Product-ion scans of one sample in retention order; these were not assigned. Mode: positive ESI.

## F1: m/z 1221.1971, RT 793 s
703.1526 (1), 735.5874 (1), 823.7568 (2), 1159.9020 (2), 1160.0522 (1), 1194.7759 (1), 1218.6886 (2), 1219.5643 (2), 1221.1963 (100)

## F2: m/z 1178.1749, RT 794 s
353.1793 (1), 726.6201 (4), 729.3138 (1), 979.6540 (4), 1112.3756 (3), 1139.7770 (2), 1173.6356 (4), 1173.7354 (1), 1178.1735 (100)

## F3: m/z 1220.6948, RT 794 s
1200.6063 (2), 1203.3181 (2), 1210.0740 (1), 1213.7510 (1), 1218.0402 (1), 1218.2163 (2), 1218.6036 (2), 1218.8228 (2), 1220.6973 (100)

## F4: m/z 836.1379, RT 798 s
677.9286 (2), 681.5425 (2), 809.6163 (2), 817.2907 (3), 825.9778 (3), 826.8519 (1), 828.8418 (3), 829.5625 (3), 829.9706 (3), 831.3385 (3), 831.8303 (3), 832.6859 (2), 832.8994 (3), 832.9600 (3), 833.5726 (6), 833.6805 (1), 834.5643 (2), 836.1362 (100)

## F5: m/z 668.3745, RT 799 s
282.2034 (13), 409.1602 (79), 410.1661 (4), 660.6020 (4), 668.3741 (100)

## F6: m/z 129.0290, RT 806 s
56.9638 (4), 58.9628 (1), 84.9592 (2), 95.0082 (11), 97.0043 (6), 100.9307 (23), 109.0238 (23), 129.0302 (100)

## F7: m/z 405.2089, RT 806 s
370.1675 (5), 388.1815 (100), 405.2099 (85)

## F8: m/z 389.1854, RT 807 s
287.1665 (28), 287.2205 (1), 308.9081 (28), 309.0033 (1), 315.2166 (11), 321.7353 (9), 324.8082 (3), 353.8860 (4), 357.1423 (4), 364.3441 (5), 364.4319 (2), 371.1591 (6), 389.1886 (100)

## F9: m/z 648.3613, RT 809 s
69.9309 (3), 409.1645 (3), 469.2364 (3), 495.6015 (6), 560.9372 (1), 573.5985 (1), 617.7768 (6), 617.8647 (1), 625.3633 (3), 625.6207 (1), 625.8854 (1), 627.6865 (1), 631.1246 (6), 638.8300 (6), 638.9399 (1), 643.8934 (6), 646.3010 (5), 648.3677 (100)

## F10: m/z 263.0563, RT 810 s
91.0514 (2), 191.0576 (1), 221.1471 (1), 229.9613 (1), 230.8849 (2), 230.9380 (3), 230.9649 (4), 231.0675 (7), 231.0936 (5), 234.7878 (1), 237.0786 (6), 247.0519 (7), 263.0568 (100)

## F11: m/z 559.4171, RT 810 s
261.1101 (1), 309.6904 (1), 316.8473 (1), 329.2223 (1), 441.2731 (1), 496.7375 (1), 541.9244 (1), 543.2731 (1), 543.6248 (1), 550.6079 (1), 559.4172 (100)

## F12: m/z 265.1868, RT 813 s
83.0098 (3), 133.0831 (5), 175.0115 (1), 218.9932 (7), 219.0334 (1), 221.1320 (2), 232.8853 (3), 232.9174 (1), 232.9389 (3), 233.0298 (1), 233.9857 (2), 238.9978 (11), 246.8801 (3), 248.8969 (1), 248.9479 (6), 265.1871 (100)

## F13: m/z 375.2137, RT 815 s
102.0660 (9), 209.1201 (3), 269.1168 (4), 314.1678 (3), 331.2038 (10), 331.2537 (1), 339.9695 (4), 342.8972 (4), 343.0771 (2), 343.1134 (7), 343.3459 (2), 344.0050 (2), 356.8064 (5), 356.9791 (1), 358.2331 (5), 375.2145 (100)

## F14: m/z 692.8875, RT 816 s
428.2486 (4), 561.6956 (5), 609.4493 (3), 670.6052 (3), 673.3989 (5), 673.4670 (3), 676.0902 (5), 682.7077 (5), 683.0093 (7), 685.7393 (5), 689.1754 (5), 690.0206 (5), 690.4322 (5), 690.5616 (4), 690.7368 (5), 690.7888 (5), 690.9337 (5), 692.8875 (100)

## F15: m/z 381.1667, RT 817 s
93.0690 (3), 178.0033 (1), 205.1200 (3), 245.8812 (1), 264.1436 (3), 312.9568 (1), 317.8573 (1), 321.0614 (1), 333.0166 (3), 344.9590 (1), 348.9381 (2), 352.1683 (3), 362.8971 (1), 363.2517 (1), 364.7662 (2), 365.2653 (1), 372.9516 (2), 381.1653 (100)

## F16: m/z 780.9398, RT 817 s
688.6163 (5), 696.9060 (5), 740.6666 (7), 744.6245 (4), 750.2715 (5), 773.1741 (5), 776.1044 (5), 776.4829 (5), 777.3570 (5), 777.7047 (5), 777.7908 (5), 778.0056 (5), 778.5129 (5), 778.8281 (9), 779.0063 (8), 779.2535 (9), 779.3524 (6), 780.9431 (100)

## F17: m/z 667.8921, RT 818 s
596.2584 (6), 608.5413 (6), 634.8723 (6), 648.5779 (6), 654.5607 (6), 658.6813 (7), 662.7918 (6), 663.9930 (6), 664.2348 (6), 664.2959 (8), 664.7614 (10), 664.8594 (7), 665.1222 (6), 665.6805 (6), 666.0455 (6), 666.1007 (7), 666.3910 (12), 667.8937 (100)

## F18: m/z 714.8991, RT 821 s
221.1424 (3), 604.6392 (4), 659.1503 (5), 665.1125 (2), 683.1743 (4), 702.6777 (5), 704.1711 (2), 705.1226 (5), 705.3095 (5), 705.6259 (3), 707.8880 (4), 708.2340 (6), 709.3158 (5), 709.8558 (5), 711.5424 (5), 712.6602 (5), 712.7251 (7), 714.8998 (100)

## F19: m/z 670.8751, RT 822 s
219.1121 (4), 243.1513 (4), 567.6109 (6), 578.7307 (6), 656.7198 (6), 661.8619 (6), 663.2668 (6), 663.8984 (6), 665.1617 (5), 665.5212 (6), 666.8701 (6), 667.1743 (9), 667.2921 (7), 667.8603 (6), 668.4402 (6), 668.7202 (6), 669.1580 (6), 670.8734 (100)

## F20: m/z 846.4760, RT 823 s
328.2129 (6), 765.9523 (3), 772.5622 (3), 828.2067 (6), 836.0801 (2), 838.4520 (1), 839.3859 (7), 841.0508 (1), 841.4882 (6), 841.5979 (7), 842.6747 (5), 842.7463 (7), 843.1824 (10), 843.5972 (6), 843.7415 (1), 844.1436 (6), 844.8087 (1), 846.4758 (100)

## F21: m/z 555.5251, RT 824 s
256.2648 (14), 281.2609 (5), 282.2599 (100), 555.5242 (79)

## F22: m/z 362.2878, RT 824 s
57.0703 (2), 88.0758 (6), 88.9797 (3), 114.0702 (3), 115.0764 (3), 130.0454 (3), 158.0799 (2), 256.2651 (14), 257.2713 (3), 274.2724 (4), 282.2582 (48), 283.2598 (6), 294.9082 (2), 300.2719 (13), 318.2787 (8), 344.2746 (4), 362.2884 (100)

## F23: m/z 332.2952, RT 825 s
85.1011 (4), 114.0715 (11), 172.9400 (5), 256.2634 (16), 274.2689 (4), 282.2606 (89), 332.2961 (100)

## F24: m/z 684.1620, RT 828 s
498.1455 (5), 521.1368 (19), 594.1672 (40), 638.1559 (100), 639.1568 (21)

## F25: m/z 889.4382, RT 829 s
616.1747 (14), 617.1763 (1), 717.3834 (1), 783.1653 (1), 859.4026 (2), 867.0893 (2), 873.1188 (2), 873.9625 (1), 881.6038 (3), 886.1826 (2), 886.7959 (3), 886.8854 (1), 887.1232 (3), 887.5536 (6), 887.6766 (1), 889.4393 (100)

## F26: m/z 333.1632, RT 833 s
85.1005 (5), 151.1145 (4), 187.0275 (3), 189.0424 (4), 197.9749 (4), 204.9241 (4), 255.1032 (4), 255.1238 (5), 256.9948 (8), 259.0938 (15), 262.2268 (5), 271.1361 (56), 277.0756 (11), 277.1030 (10), 287.0019 (10), 289.1399 (3), 315.1318 (5), 333.1677 (100)

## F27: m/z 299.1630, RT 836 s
121.0979 (6), 234.9518 (2), 266.9601 (5), 267.1946 (8), 281.0530 (8), 281.2038 (4), 282.9443 (4), 283.2235 (4), 299.1629 (100)

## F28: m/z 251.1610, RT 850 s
79.0534 (11), 84.9567 (56), 94.0708 (28), 97.0012 (52), 123.0773 (17), 128.9504 (44), 138.0961 (53), 140.9815 (12), 142.9283 (35), 145.0998 (11), 147.0745 (81), 148.9553 (20), 176.9520 (22), 186.9738 (8), 194.0933 (90), 194.1646 (5), 200.9633 (38), 251.1604 (100)

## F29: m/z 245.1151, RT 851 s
67.0533 (48), 71.0842 (67), 84.9608 (59), 151.0945 (29), 153.0049 (100), 153.0290 (10), 180.1717 (35), 183.0099 (47), 183.1634 (10), 192.9443 (11), 194.8984 (23), 195.0673 (36), 213.0191 (57), 226.9001 (39), 226.9224 (44), 228.2785 (18)

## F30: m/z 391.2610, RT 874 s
102.0672 (9), 108.0799 (18), 108.1222 (1), 136.9316 (11), 149.0232 (5), 181.0432 (1), 189.1564 (2), 210.1135 (8), 219.0642 (6), 270.1147 (2), 329.7997 (2), 391.2633 (100)

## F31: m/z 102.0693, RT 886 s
58.0203 (27), 58.0417 (48), 69.9830 (39), 73.0289 (100), 80.0548 (24)

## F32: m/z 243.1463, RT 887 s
80.0544 (58), 89.0570 (8), 102.0622 (18), 102.0930 (22), 124.0768 (18), 133.0823 (18), 148.9348 (5), 155.0970 (13), 177.1150 (44), 196.8663 (6), 199.1274 (100), 210.9486 (25), 221.1410 (29), 227.1160 (16)

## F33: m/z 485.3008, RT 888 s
89.0609 (23), 199.1229 (13), 221.8105 (13), 367.8981 (13), 378.0523 (13), 386.7450 (13), 430.7639 (13), 439.2654 (13), 441.2714 (16), 452.2882 (13), 453.2264 (13), 453.2816 (13), 458.6764 (13), 475.1575 (13), 476.4908 (13), 483.4676 (13), 483.6838 (13), 485.2992 (100)

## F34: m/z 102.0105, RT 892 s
58.0417 (24), 69.9832 (38), 70.9775 (6), 73.0287 (65), 73.0661 (6), 97.9910 (10), 102.0100 (100)

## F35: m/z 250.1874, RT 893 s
89.0589 (10), 136.8766 (1), 218.0179 (5), 218.0533 (12), 218.1057 (1), 219.0130 (1), 231.9559 (1), 234.9753 (13), 250.1870 (100)

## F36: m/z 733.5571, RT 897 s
131.0694 (2), 146.0946 (3), 265.1582 (2), 332.2029 (2), 333.6685 (3), 353.1962 (4), 529.3132 (2), 617.3738 (2), 635.2052 (3), 711.3047 (2), 729.1719 (2), 730.0875 (2), 731.3494 (3), 731.4526 (2), 732.0565 (4), 733.5566 (100)

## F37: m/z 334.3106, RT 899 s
137.1293 (1), 159.0980 (1), 205.0790 (1), 254.2212 (1), 278.0546 (1), 284.9805 (1), 290.7769 (1), 301.9229 (3), 302.9493 (1), 303.0472 (1), 317.0903 (1), 334.3130 (100)

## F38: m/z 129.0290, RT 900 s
56.9420 (3), 64.9991 (2), 84.9596 (8), 85.0219 (3), 97.0044 (16), 100.9343 (4), 109.0250 (5), 111.0799 (1), 126.0846 (1), 127.0309 (3), 129.0311 (100)

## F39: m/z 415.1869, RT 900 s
133.0865 (5), 248.7954 (7), 281.1330 (14), 309.1299 (5), 351.1270 (12), 355.2332 (9), 366.9814 (9), 369.3812 (35), 381.2653 (7), 382.4418 (10), 383.0620 (8), 383.1544 (94), 384.0910 (5), 384.1534 (8), 388.4368 (24), 398.7552 (5), 399.2557 (7), 415.1821 (100)

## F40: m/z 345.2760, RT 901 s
141.1264 (3), 226.2195 (6), 247.1667 (3), 280.9139 (2), 297.0462 (5), 298.9355 (9), 312.9506 (3), 312.9781 (3), 313.0294 (4), 313.1845 (29), 313.8866 (3), 314.1833 (4), 323.6766 (7), 327.2741 (5), 328.0795 (2), 328.2256 (4), 336.1429 (2), 345.2771 (100)

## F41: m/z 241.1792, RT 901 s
80.0203 (1), 81.0306 (14), 85.0650 (1), 109.0612 (3), 110.0700 (8), 139.0740 (3), 165.1634 (1), 168.1116 (3), 183.1347 (12), 196.9758 (2), 209.0202 (2), 222.9665 (2), 241.1776 (100)

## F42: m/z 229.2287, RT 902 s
99.0038 (1), 107.0840 (3), 130.1598 (10), 196.9397 (6), 196.9590 (6), 210.9127 (12), 210.9442 (10), 211.1735 (3), 211.2048 (3), 229.2291 (100)

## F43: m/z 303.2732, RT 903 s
71.0859 (3), 129.0894 (2), 171.0280 (1), 189.0418 (1), 196.0626 (1), 230.0837 (4), 243.1951 (3), 245.1069 (20), 257.2609 (1), 265.1021 (2), 270.9091 (1), 270.9767 (2), 284.9279 (1), 287.1147 (1), 303.2740 (100)

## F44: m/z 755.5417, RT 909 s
83.0789 (1), 89.0596 (2), 177.1147 (2), 369.6827 (1), 387.2167 (1), 569.3523 (2), 572.4725 (3), 573.3409 (3), 661.6790 (1), 666.0392 (2), 673.6042 (1), 696.4726 (1), 723.9904 (1), 725.1152 (1), 725.3698 (4), 725.4224 (1), 739.7468 (3), 755.5422 (100)

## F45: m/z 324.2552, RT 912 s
80.9493 (1), 252.1532 (1), 259.0230 (2), 261.1427 (2), 264.1977 (2), 264.9969 (2), 291.9265 (1), 292.1064 (2), 292.1951 (3), 292.9330 (3), 293.0819 (2), 293.1781 (4), 303.9418 (1), 307.2258 (8), 307.2454 (11), 314.7225 (4), 317.1751 (1), 324.2539 (100)

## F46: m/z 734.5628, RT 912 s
89.0604 (3), 184.0730 (2), 190.1161 (6), 303.9200 (5), 476.4571 (2), 676.8389 (5), 690.3578 (3), 695.1613 (5), 709.9185 (5), 714.8364 (5), 717.7479 (6), 732.0940 (1), 734.5622 (100)

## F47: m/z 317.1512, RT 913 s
201.1278 (2), 265.1592 (3), 270.1254 (6), 270.1614 (1), 271.2005 (1), 277.1799 (1), 278.7974 (1), 285.0995 (6), 285.1395 (4), 285.2784 (2), 299.1682 (2), 299.2217 (1), 300.2574 (1), 317.1523 (100)

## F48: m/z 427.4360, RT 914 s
59.0299 (2), 168.1068 (2), 289.1621 (1), 339.3461 (7), 353.3325 (1), 363.8975 (1), 368.2112 (3), 369.3841 (2), 388.9169 (2), 390.1748 (2), 395.4033 (13), 395.7563 (1), 396.3301 (3), 396.4142 (2), 409.2547 (2), 411.7552 (5), 416.3729 (2), 427.4335 (100)

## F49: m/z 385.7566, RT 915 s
191.1431 (7), 243.0252 (2), 253.1230 (1), 257.1552 (16), 258.0698 (1), 266.1999 (2), 293.1165 (1), 293.1807 (2), 294.1814 (2), 295.1977 (2), 313.2115 (1), 321.2114 (2), 329.2898 (2), 353.1912 (1), 368.3209 (2), 369.2306 (4), 369.2798 (2), 385.7566 (100)

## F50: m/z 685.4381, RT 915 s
242.1411 (2), 312.8461 (2), 317.1329 (3), 342.3892 (3), 593.0947 (4), 609.4609 (1), 620.2839 (1), 652.3997 (4), 667.8180 (2), 675.0227 (3), 676.1398 (5), 677.7138 (4), 678.3693 (4), 679.2535 (5), 681.3935 (6), 681.8765 (1), 683.9100 (6), 685.4369 (100)

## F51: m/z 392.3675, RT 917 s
196.1307 (3), 231.1588 (2), 279.1584 (2), 280.1606 (5), 281.1737 (2), 332.2630 (1), 347.6894 (2), 353.9497 (3), 356.3010 (2), 358.9484 (7), 359.9182 (3), 360.2070 (2), 373.9498 (1), 375.1938 (1), 375.7440 (4), 376.1248 (5), 376.7585 (1), 392.3707 (100)

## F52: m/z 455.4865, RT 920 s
221.0392 (2), 327.6934 (1), 359.1996 (2), 363.2373 (1), 387.0524 (1), 404.3191 (1), 422.9301 (3), 423.0475 (5), 423.1016 (3), 423.1863 (3), 423.2915 (2), 423.6659 (3), 425.0534 (1), 430.2796 (5), 439.2635 (7), 447.6950 (5), 451.2448 (9), 455.4851 (100)

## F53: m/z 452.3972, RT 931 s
57.0712 (17), 86.0975 (13), 89.0599 (100), 102.0693 (12), 113.1298 (8), 133.0854 (87), 147.1066 (7), 151.0978 (19), 155.0950 (8), 177.1134 (9), 186.2222 (52), 210.1850 (14), 214.2550 (44), 227.2108 (13), 239.1503 (60), 242.2843 (86), 354.8351 (9), 434.2567 (12)

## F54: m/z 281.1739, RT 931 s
81.0715 (19), 82.9455 (34), 85.1009 (31), 90.9736 (26), 109.1002 (14), 151.0272 (38), 153.9552 (3), 183.0788 (6), 216.9656 (31), 216.9946 (4), 230.9127 (11), 240.1005 (21), 262.8875 (18), 265.0222 (24), 281.1741 (100)

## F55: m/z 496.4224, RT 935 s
177.1125 (1), 184.0721 (2), 283.1755 (8), 304.1428 (1), 386.2529 (1), 394.2852 (1), 449.8779 (1), 452.2975 (2), 465.1034 (2), 465.2949 (1), 478.8562 (1), 479.2680 (1), 479.3049 (1), 479.3985 (2), 491.2814 (1), 494.2838 (6), 494.3613 (1), 496.4236 (100)

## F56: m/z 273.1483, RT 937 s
81.0308 (52), 83.0836 (26), 85.0670 (30), 86.9901 (36), 88.9809 (30), 90.9763 (58), 93.0723 (58), 109.1000 (27), 118.9182 (32), 121.8830 (31), 167.1772 (18), 185.0571 (100), 189.1622 (15), 206.9214 (15), 211.1037 (13), 213.1622 (34), 223.1173 (65), 241.1240 (16)

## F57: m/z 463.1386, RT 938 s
57.0681 (30), 80.9461 (19), 89.0550 (10), 149.0456 (27), 263.1960 (20), 283.0284 (23), 292.9085 (29), 318.8168 (11), 368.1885 (18), 375.2005 (9), 377.1417 (12), 393.1374 (42), 396.2958 (10), 405.3470 (24), 413.1406 (10), 413.3559 (18), 431.1977 (16), 463.1364 (100)

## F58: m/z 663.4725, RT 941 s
91.0552 (13), 351.2418 (10), 382.1198 (16), 384.1418 (11), 415.7075 (7), 439.2039 (13), 442.2570 (7), 480.6614 (6), 495.1928 (7), 495.2674 (93), 519.3268 (9), 519.3680 (10), 551.3321 (100), 552.3301 (23), 607.3911 (81), 608.4000 (16), 608.5432 (6), 631.3800 (8)

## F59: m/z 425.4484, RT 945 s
57.0680 (5), 71.0863 (6), 112.0527 (3), 130.1573 (14), 143.0869 (1), 153.0943 (2), 186.2213 (6), 215.1815 (1), 267.1603 (2), 270.3163 (10), 293.9136 (1), 346.9705 (1), 357.1471 (3), 365.1525 (2), 376.9260 (1), 393.1465 (1), 407.2457 (1), 425.4488 (100)

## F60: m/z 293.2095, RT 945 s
77.0396 (9), 111.0832 (20), 113.0283 (13), 217.0483 (27), 242.9727 (13), 256.9547 (12), 261.0500 (47), 261.0988 (3), 265.7939 (3), 275.1991 (7), 293.2127 (100)

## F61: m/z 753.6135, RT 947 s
86.0965 (11), 146.9826 (22), 301.1426 (100), 302.1475 (6), 475.4624 (27), 549.4895 (13), 571.4727 (31), 695.4635 (42)

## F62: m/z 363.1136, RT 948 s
86.0950 (4), 89.0606 (6), 97.0990 (7), 204.9763 (9), 217.0546 (41), 261.0436 (100), 267.2052 (11), 307.0498 (4), 337.9167 (7), 363.1116 (6)

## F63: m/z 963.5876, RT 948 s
301.1421 (18), 685.4374 (100), 686.4407 (17)

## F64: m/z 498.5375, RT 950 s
89.0610 (12), 133.0831 (5), 242.2880 (5), 283.1740 (5), 301.1400 (6), 423.1454 (4), 433.7011 (4), 453.4788 (100), 454.4871 (10)

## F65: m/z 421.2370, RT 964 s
146.9826 (19), 203.0435 (4), 221.0562 (6), 244.9890 (3), 321.1442 (41), 322.1455 (3), 403.2792 (2), 421.2335 (100)

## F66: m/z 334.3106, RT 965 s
70.0709 (90), 81.0680 (31), 84.9592 (39), 91.0533 (77), 97.1028 (80), 114.0740 (56), 145.1026 (53), 155.1446 (100), 161.0967 (59), 179.1760 (81), 218.1431 (59), 251.9435 (50), 254.9566 (89), 256.9969 (41), 283.9034 (51), 296.1481 (40), 299.2181 (34), 319.0663 (56)

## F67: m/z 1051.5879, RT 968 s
475.4612 (100), 476.4630 (10), 599.1186 (65), 600.1196 (6)

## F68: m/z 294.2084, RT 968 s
58.0740 (22), 116.0515 (22), 147.0780 (24), 157.1402 (5), 163.1484 (25), 217.9495 (6), 218.0585 (32), 234.0685 (59), 294.2104 (100)

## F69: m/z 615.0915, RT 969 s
87.0788 (92), 89.0603 (99), 126.9718 (59), 133.0867 (63), 166.0898 (100), 178.1619 (70), 188.1006 (32), 219.1734 (38), 257.1336 (41), 304.2635 (31), 347.2866 (41), 348.2925 (40), 474.9940 (34), 479.3205 (29), 512.0387 (35), 533.9698 (50), 569.4522 (54), 594.9669 (83)

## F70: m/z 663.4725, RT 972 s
99.0470 (2), 136.9332 (1), 341.0643 (1), 371.2997 (1), 439.2026 (3), 494.8741 (1), 495.2676 (21), 497.3842 (4), 519.3654 (2), 545.0487 (1), 551.3309 (26), 552.3342 (5), 607.3924 (19), 608.3995 (3), 663.4813 (100)

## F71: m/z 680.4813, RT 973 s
127.1109 (9), 131.0831 (7), 133.0859 (8), 159.0835 (17), 220.0753 (8), 319.1977 (9), 453.4821 (9), 495.2646 (15), 551.3289 (65), 552.3243 (19), 607.3913 (100), 608.4012 (8), 623.1984 (7), 645.3779 (7), 649.3773 (9), 663.4545 (85), 664.4606 (17), 680.4776 (28)

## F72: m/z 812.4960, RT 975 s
73.0630 (4), 86.0975 (31), 87.0977 (10), 95.0880 (5), 115.0746 (5), 123.1179 (6), 146.9825 (23), 415.0686 (6), 419.2456 (6), 469.9507 (7), 475.4602 (6), 571.4754 (15), 600.1095 (5), 695.4637 (49), 696.4579 (5), 707.4247 (5), 754.5361 (100), 755.5413 (17)

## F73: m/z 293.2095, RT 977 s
71.0849 (59), 88.9784 (12), 125.0010 (23), 129.8944 (4), 145.1832 (7), 149.0242 (23), 173.1355 (17), 178.0450 (23), 178.8902 (33), 181.0541 (32), 199.1547 (8), 215.0432 (35), 230.9661 (13), 231.9683 (36), 293.2112 (100)

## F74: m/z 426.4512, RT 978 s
187.2269 (1), 214.2477 (2), 339.3423 (1), 362.2337 (1), 426.4513 (100)

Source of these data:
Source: Mus musculus
Mass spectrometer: 6545 Q-TOF LC/MS
Study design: Bronchoalveolar lavage fluid from mice with or without induced acute respiratory distress syndrome (ARDS) was profiled by untargeted LC-MS/MS. ARDS mice received sham, LPS, or engineered extracellular vesicles (IL4 or IL10) treatments, compared with healthy controls.
Health: ARDS
Extract: chloroform-methanol-water (1:3:1)
Material: bronchoalveolar lavage fluid
Treatment: ARDS, engineered EVs (IL4)
Latitude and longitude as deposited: 40.00 N, 83.02 W
Data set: Untargeted metabolomics of mice BALF (treatment of ARDS with EVs) (POS mode 1E4 1E3)
